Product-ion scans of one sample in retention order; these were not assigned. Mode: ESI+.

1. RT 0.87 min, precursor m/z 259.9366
Product m/z | relative abundance
:--- | :---
84.960 | 267
129.022 | 179
147.033 | 164
170.851 | 83
170.867 | 75
171.948 | 55
173.048 | 1000
191.059 | 614
199.941 | 277
200.937 | 448
212.882 | 61
212.905 | 58
215.928 | 62
215.952 | 66
217.952 | 174
218.948 | 338
219.053 | 832
222.245 | 71

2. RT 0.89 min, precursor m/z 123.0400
Product m/z | relative abundance
:--- | :---
56.965 | 394
61.007 | 1000
68.982 | 48
70.013 | 962
77.020 | 66
79.018 | 269
82.014 | 89

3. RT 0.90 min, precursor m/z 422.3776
Product m/z | relative abundance
:--- | :---
186.923 | 101
198.940 | 89
214.917 | 1000
232.928 | 200
247.027 | 41

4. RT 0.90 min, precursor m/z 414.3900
Product m/z | relative abundance
:--- | :---
84.960 | 91
158.928 | 68
186.923 | 140
198.940 | 77
214.917 | 1000
216.949 | 49
218.910 | 100
230.890 | 119
232.928 | 189
344.876 | 62

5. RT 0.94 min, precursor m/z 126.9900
Product m/z | relative abundance
:--- | :---
56.965 | 87
68.982 | 286
82.013 | 342
82.018 | 43
84.960 | 1000
86.993 | 64
96.033 | 71
110.008 | 303

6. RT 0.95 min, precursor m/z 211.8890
Product m/z | relative abundance
:--- | :---
84.960 | 1000
88.952 | 293
125.986 | 306
129.979 | 68

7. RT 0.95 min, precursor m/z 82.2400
Product m/z | relative abundance
:--- | :---
53.019 | 238
56.965 | 144
58.998 | 251
62.024 | 935
67.022 | 107
71.029 | 1000
78.037 | 119

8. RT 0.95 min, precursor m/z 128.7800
Product m/z | relative abundance
:--- | :---
56.965 | 284
66.019 | 41
68.982 | 950
69.983 | 144
73.012 | 197
82.014 | 1000
82.018 | 270
83.014 | 200
86.025 | 40
86.993 | 193
87.028 | 82
91.023 | 190
96.033 | 312
100.024 | 102
100.991 | 272
105.038 | 224
110.009 | 844
111.009 | 190

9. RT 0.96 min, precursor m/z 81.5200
Product m/z | relative abundance
:--- | :---
53.019 | 267
56.965 | 438
58.998 | 180
62.024 | 900
67.022 | 40
71.029 | 1000
78.037 | 137

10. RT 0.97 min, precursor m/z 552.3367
Product m/z | relative abundance
:--- | :---
186.923 | 115
198.940 | 93
214.917 | 1000
216.951 | 127
232.927 | 222
344.874 | 215

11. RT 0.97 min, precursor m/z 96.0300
Product m/z | relative abundance
:--- | :---
54.018 | 116
56.965 | 1000
60.995 | 102
61.007 | 361
63.023 | 440
70.012 | 494
70.980 | 58
72.028 | 666
79.018 | 210
79.035 | 110
82.014 | 110
83.014 | 47
84.011 | 781

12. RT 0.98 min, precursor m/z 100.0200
Product m/z | relative abundance
:--- | :---
56.965 | 1000
61.007 | 430
70.013 | 456
70.980 | 46
79.018 | 148
82.014 | 44

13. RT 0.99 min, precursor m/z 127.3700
Product m/z | relative abundance
:--- | :---
56.965 | 130
66.019 | 78
68.982 | 892
73.012 | 120
82.014 | 1000
84.960 | 81
86.993 | 166
87.028 | 97
91.023 | 122
96.033 | 197
100.024 | 80
100.991 | 132
105.038 | 125
110.009 | 834

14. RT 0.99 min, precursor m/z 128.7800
Product m/z | relative abundance
:--- | :---
56.965 | 131
66.019 | 64
68.982 | 810
69.983 | 170
70.980 | 48
73.012 | 62
82.014 | 1000
83.014 | 195
84.011 | 48
86.993 | 177
88.952 | 48
91.023 | 73
96.033 | 124
100.024 | 86
100.991 | 106
105.038 | 74
110.009 | 722
111.009 | 147

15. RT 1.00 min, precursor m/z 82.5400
Product m/z | relative abundance
:--- | :---
53.019 | 242
56.965 | 51
58.998 | 265
62.024 | 954
63.023 | 56
67.022 | 101
71.029 | 1000
72.028 | 85
78.037 | 66

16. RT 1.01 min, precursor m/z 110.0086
Product m/z | relative abundance
:--- | :---
56.965 | 846
61.007 | 842
70.013 | 1000
77.020 | 42
79.018 | 357

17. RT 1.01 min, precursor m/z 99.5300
Product m/z | relative abundance
:--- | :---
56.965 | 1000
61.007 | 391
70.013 | 399
70.980 | 43
79.018 | 127
82.014 | 45

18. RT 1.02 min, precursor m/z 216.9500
Product m/z | relative abundance
:--- | :---
84.960 | 1000
88.952 | 438
91.054 | 98
92.949 | 71
111.044 | 111
125.986 | 101
129.979 | 102
155.070 | 279
158.012 | 242
158.928 | 100
173.081 | 301
174.967 | 57
175.027 | 128
189.097 | 54
192.977 | 135
194.974 | 64
198.940 | 423
216.951 | 346

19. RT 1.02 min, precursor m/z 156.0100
Product m/z | relative abundance
:--- | :---
56.965 | 1000
70.980 | 52
82.014 | 86
84.960 | 148
97.991 | 196
110.009 | 178

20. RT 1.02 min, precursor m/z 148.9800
Product m/z | relative abundance
:--- | :---
71.952 | 55
82.017 | 46
84.960 | 1000
87.028 | 72
88.952 | 178
96.033 | 185
105.038 | 130
112.006 | 118
132.003 | 65
145.017 | 62

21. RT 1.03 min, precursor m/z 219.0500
Product m/z | relative abundance
:--- | :---
84.960 | 79
84.996 | 114
129.022 | 398
147.033 | 241
173.048 | 1000
182.962 | 92
191.059 | 583
200.973 | 203
201.974 | 49
219.054 | 371

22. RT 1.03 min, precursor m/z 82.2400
Product m/z | relative abundance
:--- | :---
53.019 | 220
56.965 | 49
58.998 | 213
62.024 | 869
67.022 | 123
71.029 | 1000
78.037 | 106

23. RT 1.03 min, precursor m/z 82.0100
Product m/z | relative abundance
:--- | :---
53.019 | 113
56.965 | 75
58.998 | 129
62.024 | 405
67.022 | 48
69.032 | 32
71.029 | 466
78.037 | 46
82.014 | 1000

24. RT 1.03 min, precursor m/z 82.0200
Product m/z | relative abundance
:--- | :---
53.019 | 231
56.965 | 197
58.998 | 239
62.024 | 1000
67.022 | 100
71.029 | 940
78.037 | 126

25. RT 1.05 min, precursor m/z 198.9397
Product m/z | relative abundance
:--- | :---
56.965 | 214
69.070 | 96
78.997 | 167
84.960 | 1000
98.975 | 637
101.007 | 60
106.992 | 161
108.015 | 189
111.010 | 230
112.006 | 508
112.991 | 194
117.020 | 71
130.017 | 153
140.962 | 61
155.091 | 66
157.084 | 94
158.002 | 176
158.013 | 250

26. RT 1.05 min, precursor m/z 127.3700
Product m/z | relative abundance
:--- | :---
56.965 | 52
66.019 | 67
68.982 | 791
73.012 | 54
82.014 | 1000
84.960 | 79
86.993 | 149
91.023 | 48
96.033 | 73
100.024 | 93
100.991 | 55
105.038 | 53
110.009 | 804

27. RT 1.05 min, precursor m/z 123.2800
Product m/z | relative abundance
:--- | :---
56.965 | 461
61.007 | 951
68.982 | 58
70.013 | 1000
77.020 | 40
79.018 | 317
82.014 | 119

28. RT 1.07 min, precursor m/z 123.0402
Product m/z | relative abundance
:--- | :---
56.965 | 424
61.007 | 932
68.982 | 103
70.012 | 1000
77.020 | 45
79.018 | 336
82.014 | 148
86.993 | 63

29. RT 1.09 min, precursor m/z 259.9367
Product m/z | relative abundance
:--- | :---
84.959 | 470
129.022 | 88
147.033 | 87
170.858 | 62
172.943 | 52
173.048 | 597
191.059 | 421
192.893 | 58
197.224 | 63
198.199 | 92
198.940 | 68
199.941 | 578
200.937 | 1000
215.836 | 71
217.951 | 475
218.948 | 737
219.053 | 564
236.959 | 66

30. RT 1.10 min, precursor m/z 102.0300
Product m/z | relative abundance
:--- | :---
56.965 | 1000
60.958 | 47
61.007 | 367
70.013 | 414
70.980 | 49
79.018 | 141
84.960 | 218

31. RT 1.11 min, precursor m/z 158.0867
Product m/z | relative abundance
:--- | :---
56.965 | 1000
70.980 | 68
78.997 | 156
84.960 | 121
90.977 | 644
96.972 | 184
97.991 | 157
98.975 | 160
99.935 | 55
100.076 | 48
106.992 | 184
111.968 | 72
112.967 | 122
140.962 | 59
158.086 | 286

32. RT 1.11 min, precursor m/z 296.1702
Product m/z | relative abundance
:--- | :---
84.960 | 46
158.928 | 69
186.922 | 237
214.917 | 1000
232.928 | 183
296.170 | 234

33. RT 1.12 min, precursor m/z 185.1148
Product m/z | relative abundance
:--- | :---
81.999 | 40
84.959 | 1000
88.084 | 51
125.986 | 197

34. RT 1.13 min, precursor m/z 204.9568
Product m/z | relative abundance
:--- | :---
56.965 | 79
84.960 | 218
90.977 | 1000
98.975 | 126
100.991 | 145
128.070 | 451
145.017 | 336
145.929 | 82
146.081 | 399
149.024 | 100
163.027 | 120
163.940 | 79
176.083 | 76
177.079 | 91

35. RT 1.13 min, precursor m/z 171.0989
Product m/z | relative abundance
:--- | :---
71.952 | 42
84.011 | 41
84.960 | 1000
88.953 | 337
111.009 | 89
112.006 | 238
112.076 | 308
125.986 | 50
130.017 | 49
171.099 | 343

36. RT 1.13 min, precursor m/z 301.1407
Product m/z | relative abundance
:--- | :---
84.960 | 115
186.922 | 212
190.916 | 177
214.917 | 1000
218.910 | 753
232.928 | 189
236.921 | 123
245.079 | 41
301.140 | 339

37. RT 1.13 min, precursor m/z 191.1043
Product m/z | relative abundance
:--- | :---
59.049 | 43
82.014 | 81
84.960 | 1000
85.963 | 48
105.963 | 57
110.009 | 858
125.986 | 167
128.019 | 216

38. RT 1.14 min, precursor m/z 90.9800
Product m/z | relative abundance
:--- | :---
56.965 | 1000
61.008 | 83
70.013 | 124
71.029 | 101
79.018 | 45
82.014 | 117

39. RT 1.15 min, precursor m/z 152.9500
Product m/z | relative abundance
:--- | :---
69.983 | 128
70.980 | 262
71.952 | 188
73.065 | 61
78.997 | 145
82.014 | 77
83.014 | 242
84.011 | 451
88.953 | 102
88.990 | 102
102.022 | 77
110.008 | 105
111.009 | 445
112.006 | 1000
116.985 | 165
117.935 | 60
129.021 | 100
130.016 | 226

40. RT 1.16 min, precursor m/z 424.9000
Product m/z | relative abundance
:--- | :---
90.977 | 457
220.934 | 1000
288.922 | 194

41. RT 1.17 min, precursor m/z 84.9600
Product m/z | relative abundance
:--- | :---
56.965 | 1000
84.960 | 403

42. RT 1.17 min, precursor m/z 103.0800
Product m/z | relative abundance
:--- | :---
56.965 | 101
60.081 | 1000
60.997 | 106
99.131 | 167
99.138 | 281
100.096 | 279
100.103 | 426
101.076 | 341
101.082 | 591
103.078 | 455

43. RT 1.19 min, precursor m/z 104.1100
Product m/z | relative abundance
:--- | :---
60.081 | 138
83.897 | 12
86.962 | 16
86.967 | 13
91.037 | 22
91.043 | 23
91.889 | 27
99.130 | 13
99.136 | 30
100.097 | 72
100.104 | 49
101.080 | 101
102.069 | 24
102.076 | 125
104.107 | 1000

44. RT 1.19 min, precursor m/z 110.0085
Product m/z | relative abundance
:--- | :---
56.965 | 778
60.092 | 76
61.007 | 800
61.943 | 74
68.888 | 94
70.013 | 1000
70.980 | 44
77.020 | 56
79.018 | 415
86.026 | 43

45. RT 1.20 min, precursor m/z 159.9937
Product m/z | relative abundance
:--- | :---
56.942 | 70
72.937 | 130
86.096 | 191
90.977 | 470
97.969 | 239
100.076 | 138
113.964 | 1000
118.032 | 64
127.979 | 69
141.958 | 111

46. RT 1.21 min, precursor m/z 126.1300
Product m/z | relative abundance
:--- | :---
70.065 | 50
84.081 | 1000
84.960 | 434
85.084 | 50
85.089 | 80
126.128 | 440

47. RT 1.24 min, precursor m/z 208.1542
Product m/z | relative abundance
:--- | :---
84.960 | 1000
104.107 | 132
125.986 | 229
208.154 | 511

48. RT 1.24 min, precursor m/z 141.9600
Product m/z | relative abundance
:--- | :---
56.942 | 71
56.965 | 52
60.958 | 48
61.007 | 204
69.045 | 42
70.013 | 197
72.937 | 81
79.018 | 70
82.014 | 1000
83.014 | 212
84.011 | 188
88.952 | 62
95.086 | 42
97.968 | 66
100.024 | 218
101.025 | 56
102.013 | 95
113.963 | 294

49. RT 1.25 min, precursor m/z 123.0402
Product m/z | relative abundance
:--- | :---
56.965 | 401
61.007 | 928
68.982 | 73
70.013 | 1000
77.020 | 83
79.018 | 344
82.014 | 72
86.026 | 51
86.993 | 85
95.049 | 58

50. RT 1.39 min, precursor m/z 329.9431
Product m/z | relative abundance
:--- | :---
75.026 | 158
85.028 | 109
91.054 | 1000
97.028 | 43
98.984 | 668
149.023 | 474
294.905 | 43

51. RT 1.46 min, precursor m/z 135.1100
Product m/z | relative abundance
:--- | :---
73.065 | 1000
89.060 | 218

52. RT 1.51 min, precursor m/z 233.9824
Product m/z | relative abundance
:--- | :---
100.112 | 196
111.044 | 206
155.070 | 357
161.961 | 82
173.081 | 489
189.020 | 144
199.097 | 70
207.032 | 67
217.107 | 1000

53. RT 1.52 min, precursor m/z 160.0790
Product m/z | relative abundance
:--- | :---
56.942 | 80
72.937 | 129
75.026 | 169
92.052 | 122
97.969 | 254
113.964 | 1000
118.032 | 229
127.979 | 58
133.065 | 96
136.042 | 47
141.958 | 104

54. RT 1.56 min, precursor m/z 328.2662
Product m/z | relative abundance
:--- | :---
66.069 | 48
75.026 | 1000
97.096 | 57
98.034 | 86
98.979 | 121
98.984 | 832
99.946 | 73
196.246 | 84
209.212 | 81
242.106 | 107
278.188 | 103
286.218 | 121
286.710 | 102

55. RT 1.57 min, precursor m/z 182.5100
Product m/z | relative abundance
:--- | :---
56.942 | 60
72.937 | 105
95.049 | 49
97.969 | 373
98.984 | 45
105.033 | 50
113.964 | 1000
123.044 | 82
127.979 | 73
136.076 | 135
141.959 | 520
145.929 | 45
163.940 | 51
165.054 | 67

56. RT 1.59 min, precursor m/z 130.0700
Product m/z | relative abundance
:--- | :---
73.065 | 48
75.026 | 92
84.081 | 1000
85.028 | 120

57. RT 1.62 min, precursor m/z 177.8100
Product m/z | relative abundance
:--- | :---
75.026 | 131
92.052 | 41
96.961 | 92
113.964 | 133
118.032 | 168
128.951 | 86
141.958 | 66
147.044 | 42
149.023 | 1000
150.027 | 129
159.946 | 89
160.076 | 147

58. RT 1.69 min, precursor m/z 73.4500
Product m/z | relative abundance
:--- | :---
56.050 | 31
56.619 | 167
57.034 | 468
57.453 | 139
57.456 | 80
65.069 | 46
65.072 | 48
66.099 | 31
66.103 | 77
67.158 | 84
67.696 | 97
68.790 | 138
69.347 | 83
69.910 | 93
70.481 | 188
71.643 | 165
71.648 | 177
73.447 | 1000

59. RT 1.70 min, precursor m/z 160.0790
Product m/z | relative abundance
:--- | :---
56.942 | 76
72.937 | 157
75.026 | 257
92.052 | 198
97.969 | 294
113.964 | 1000
118.032 | 413
127.979 | 74
133.065 | 127
136.042 | 57
141.958 | 123
143.045 | 53
160.076 | 138

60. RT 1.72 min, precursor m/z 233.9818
Product m/z | relative abundance
:--- | :---
69.069 | 41
83.049 | 45
100.112 | 61
111.044 | 274
115.964 | 77
116.963 | 62
133.966 | 47
155.070 | 365
156.981 | 48
173.081 | 525
189.021 | 97
205.193 | 48
207.031 | 73
211.027 | 44
214.029 | 48
215.089 | 242
217.107 | 1000

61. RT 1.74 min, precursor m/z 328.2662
Product m/z | relative abundance
:--- | :---
75.026 | 1000
98.984 | 818
117.073 | 134
137.060 | 49
286.219 | 139
304.229 | 40

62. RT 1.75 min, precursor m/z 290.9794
Product m/z | relative abundance
:--- | :---
130.052 | 68
130.979 | 283
144.959 | 94
147.044 | 88
147.982 | 67
156.981 | 261
157.083 | 1000
172.953 | 557
173.049 | 407
174.991 | 79
191.059 | 112
200.046 | 76
222.764 | 68

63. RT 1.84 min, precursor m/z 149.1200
Product m/z | relative abundance
:--- | :---
59.049 | 622
65.038 | 42
73.065 | 1000
90.903 | 92
93.033 | 40
105.033 | 122
121.028 | 283
131.930 | 171
132.003 | 68

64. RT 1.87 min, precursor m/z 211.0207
Product m/z | relative abundance
:--- | :---
74.931 | 94
81.033 | 139
89.060 | 438
91.054 | 48
95.049 | 49
95.085 | 62
105.034 | 548
111.007 | 188
115.957 | 58
129.018 | 631
129.934 | 62
133.086 | 328
137.060 | 87
139.003 | 322
149.060 | 1000
150.063 | 56
157.012 | 137
195.122 | 426

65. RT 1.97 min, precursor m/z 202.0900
Product m/z | relative abundance
:--- | :---
137.964 | 134
154.196 | 141
163.918 | 145
165.975 | 172
168.070 | 174
170.207 | 157
176.837 | 168
176.851 | 198
178.934 | 124
179.157 | 268
179.829 | 126
183.906 | 305
185.119 | 136
187.063 | 1000
188.847 | 264
193.960 | 171
193.974 | 763
193.989 | 148

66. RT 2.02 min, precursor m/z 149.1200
Product m/z | relative abundance
:--- | :---
59.049 | 519
73.065 | 1000
74.068 | 49
90.903 | 141
105.033 | 84
121.028 | 221
131.049 | 48
131.930 | 297
132.003 | 88

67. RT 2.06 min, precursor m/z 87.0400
Product m/z | relative abundance
:--- | :---
56.965 | 53
69.033 | 21
70.065 | 244
87.044 | 1000

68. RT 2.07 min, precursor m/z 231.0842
Product m/z | relative abundance
:--- | :---
79.931 | 53
109.101 | 78
157.049 | 78
215.095 | 94
231.084 | 1000

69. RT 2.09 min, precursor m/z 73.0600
Product m/z | relative abundance
:--- | :---
54.928 | 335
56.050 | 342
63.084 | 347
64.071 | 346
66.896 | 367
67.160 | 481
67.164 | 465
67.699 | 605
68.241 | 418
68.244 | 524
68.793 | 593
69.348 | 580
69.351 | 621
69.913 | 814
70.482 | 660
70.486 | 833
71.058 | 555
71.062 | 1000

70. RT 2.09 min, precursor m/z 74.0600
Product m/z | relative abundance
:--- | :---
63.080 | 20
65.586 | 28
66.104 | 28
66.628 | 40
67.159 | 54
67.696 | 28
68.240 | 75
68.790 | 30
69.347 | 82
69.911 | 53
70.481 | 68
71.059 | 74
71.064 | 22
71.644 | 36
71.648 | 60
72.236 | 94
72.241 | 79
74.060 | 1000

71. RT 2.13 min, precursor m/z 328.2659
Product m/z | relative abundance
:--- | :---
75.026 | 1000
93.036 | 61
98.984 | 811
117.073 | 128
286.219 | 144

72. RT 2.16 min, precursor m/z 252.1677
Product m/z | relative abundance
:--- | :---
59.049 | 229
83.987 | 52
101.059 | 48
105.034 | 85
120.057 | 1000
121.060 | 99
139.039 | 60
149.023 | 639
150.027 | 97
163.075 | 86

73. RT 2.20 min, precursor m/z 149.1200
Product m/z | relative abundance
:--- | :---
59.049 | 570
73.065 | 1000
90.903 | 115
105.033 | 84
121.028 | 234
131.930 | 265
132.004 | 67
132.044 | 116

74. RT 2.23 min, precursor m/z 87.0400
Product m/z | relative abundance
:--- | :---
56.965 | 111
70.065 | 129
79.872 | 62
81.064 | 43
81.991 | 51
83.975 | 53
84.952 | 72
87.044 | 1000

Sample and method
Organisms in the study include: Bacteria, Fungi
MS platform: Q Exactive Plus
Preparation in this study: Wood shavings (20 mg) extracted in 50/50 methanol/water overnight; swabs extracted in ethanol; dried and reconstituted in 5% acetonitrile/water with 0.1% formic acid; reverse phase LC-MS/MS on Q Exactive Plus.
Study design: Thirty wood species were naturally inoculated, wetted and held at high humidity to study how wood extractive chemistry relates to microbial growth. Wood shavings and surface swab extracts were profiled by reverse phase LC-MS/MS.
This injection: material: wood shavings extract; extract: 50% methanol soak; method: reverse phase LC-MS/MS, Q Exactive Plus
Dataset: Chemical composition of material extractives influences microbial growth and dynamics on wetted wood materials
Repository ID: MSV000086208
